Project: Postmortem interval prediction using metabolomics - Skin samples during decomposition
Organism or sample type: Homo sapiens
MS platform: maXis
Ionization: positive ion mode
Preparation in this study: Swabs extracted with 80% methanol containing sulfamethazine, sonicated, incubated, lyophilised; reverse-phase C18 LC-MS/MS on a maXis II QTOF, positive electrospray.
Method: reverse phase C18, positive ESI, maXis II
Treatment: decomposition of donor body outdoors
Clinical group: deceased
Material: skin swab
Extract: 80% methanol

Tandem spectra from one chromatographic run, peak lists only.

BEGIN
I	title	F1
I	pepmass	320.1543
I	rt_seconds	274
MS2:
121.097/10
139.094/17
150.051/12
155.073/13
166.083/13
189.105/15
197.068/13
197.119/14
209.098/9
209.145/12
233.140/10
235.088/16
237.056/17
257.089/17
265.066/14
265.228/11
267.064/12
269.065/3
282.210/16
288.083/18
297.095/7
301.159/11
303.222/10
304.171/10
317.937/3
320.155/100
END

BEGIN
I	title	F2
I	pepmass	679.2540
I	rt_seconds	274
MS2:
105.039/3
107.055/3
125.101/3
151.083/4
178.092/4
185.082/4
195.070/3
209.127/4
243.124/4
249.162/3
255.156/5
291.209/4
333.185/4
337.108/45
338.049/5
338.104/15
351.143/4
351.269/3
353.140/3
354.226/4
356.179/4
364.196/6
365.133/100
366.140/27
367.058/5
367.131/5
367.205/6
387.205/5
397.213/4
399.208/4
426.214/4
473.226/4
659.322/4
676.346/4
677.326/7
677.420/5
END

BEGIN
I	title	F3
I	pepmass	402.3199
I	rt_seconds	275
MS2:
100.052/19
101.061/21
120.039/18
120.069/37
129.055/18
165.091/23
167.068/14
177.159/15
203.122/29
209.110/14
211.095/17
212.141/14
217.131/16
217.147/17
219.091/17
221.144/19
227.054/23
228.070/20
233.062/19
235.096/15
243.146/19
245.112/16
259.028/16
287.039/15
291.185/16
293.195/25
293.221/19
301.127/15
312.269/15
345.150/23
374.188/15
384.221/21
385.256/39
386.259/15
400.236/22
402.317/100
END

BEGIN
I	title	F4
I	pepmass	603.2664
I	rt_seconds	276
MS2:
125.096/7
133.087/5
161.096/7
163.076/4
165.137/10
183.109/5
210.059/4
214.123/5
215.071/5
217.128/5
227.128/5
245.084/5
246.055/4
246.128/4
252.173/5
255.161/5
261.112/42
262.117/7
265.229/5
286.277/7
313.304/4
337.106/10
338.096/5
353.106/5
363.178/7
365.072/13
365.133/100
365.189/10
366.136/20
367.145/6
401.221/4
451.197/5
559.332/5
585.327/7
587.297/7
600.294/12
END

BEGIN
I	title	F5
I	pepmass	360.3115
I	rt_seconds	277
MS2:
81.070/5
91.054/4
95.086/11
97.095/5
105.012/5
105.030/5
109.098/6
121.029/8
121.094/4
144.120/6
149.063/37
153.082/4
163.078/100
173.122/6
177.170/5
189.096/5
193.048/31
201.091/5
219.014/5
220.115/6
243.052/5
249.028/4
253.144/4
296.143/5
299.018/5
301.305/4
303.200/6
309.142/5
323.237/7
323.277/5
325.181/10
342.252/10
342.299/26
343.306/8
358.301/5
360.312/81
END

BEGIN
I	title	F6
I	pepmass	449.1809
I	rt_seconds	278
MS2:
95.008/14
149.019/18
149.065/28
150.061/15
151.100/15
165.164/17
167.003/12
167.107/14
183.114/14
193.085/14
209.124/13
210.039/12
219.091/18
223.110/19
229.068/13
233.018/13
234.133/14
237.079/16
241.142/14
251.163/15
265.114/13
267.166/16
277.210/15
279.239/15
313.133/14
313.163/15
337.066/13
403.235/12
411.232/18
429.251/16
431.250/12
433.204/13
447.197/73
447.255/32
447.291/42
449.181/100
END

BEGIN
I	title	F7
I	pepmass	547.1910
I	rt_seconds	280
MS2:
109.020/3
233.075/15
233.116/3
234.085/6
261.110/6
262.103/3
267.159/4
309.171/4
311.160/4
335.145/3
335.190/5
337.046/6
337.105/100
337.244/5
338.077/9
338.115/17
339.120/5
363.145/3
367.173/3
545.205/4
545.273/3
545.340/7
END

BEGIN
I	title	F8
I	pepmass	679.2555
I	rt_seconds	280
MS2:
81.036/4
95.055/5
233.073/3
283.191/3
289.178/3
300.282/7
337.104/45
337.195/6
338.110/11
351.165/3
353.094/5
353.239/3
365.137/100
365.188/5
366.148/10
367.218/4
677.360/3
677.401/4
END

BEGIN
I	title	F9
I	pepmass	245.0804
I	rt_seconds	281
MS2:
151.077/100
163.065/56
175.152/47
191.149/67
227.160/85
END

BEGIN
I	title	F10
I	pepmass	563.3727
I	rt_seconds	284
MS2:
149.098/3
159.117/3
163.149/4
182.075/3
197.133/4
220.853/3
228.052/4
229.133/4
237.090/3
245.138/5
249.151/3
261.115/12
261.146/3
273.045/3
300.283/25
301.239/3
301.289/10
302.275/3
323.180/7
327.106/4
336.165/4
337.104/6
354.188/4
355.145/3
355.160/4
365.150/5
369.133/3
382.194/3
397.237/4
415.233/3
466.259/3
525.279/4
543.392/3
544.246/5
561.331/13
563.379/100
END

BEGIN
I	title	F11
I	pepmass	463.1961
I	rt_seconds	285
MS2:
95.086/4
105.040/4
149.046/4
163.088/3
178.074/3
180.060/5
193.187/3
211.141/4
212.082/4
219.112/4
227.119/7
233.076/5
245.044/4
245.140/5
247.028/4
249.132/4
261.067/4
261.112/3
271.194/4
273.159/4
277.178/5
287.068/5
300.283/7
303.121/3
313.185/4
317.179/5
322.172/5
347.094/4
383.226/6
409.279/5
443.224/6
444.210/3
444.326/4
461.203/5
461.235/5
463.193/100
END

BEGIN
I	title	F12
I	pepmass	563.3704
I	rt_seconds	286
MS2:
177.056/7
187.114/8
188.121/9
191.074/6
227.040/8
227.153/9
233.084/6
261.113/22
262.120/8
279.164/11
299.060/8
300.289/66
301.291/12
302.293/8
321.162/6
323.181/12
337.105/18
351.090/6
351.215/6
352.225/10
361.166/7
373.184/16
377.192/6
385.229/6
427.208/6
428.253/7
446.265/6
509.311/10
525.290/6
527.229/7
545.284/9
560.288/8
561.254/11
561.323/14
561.363/14
563.369/100
END
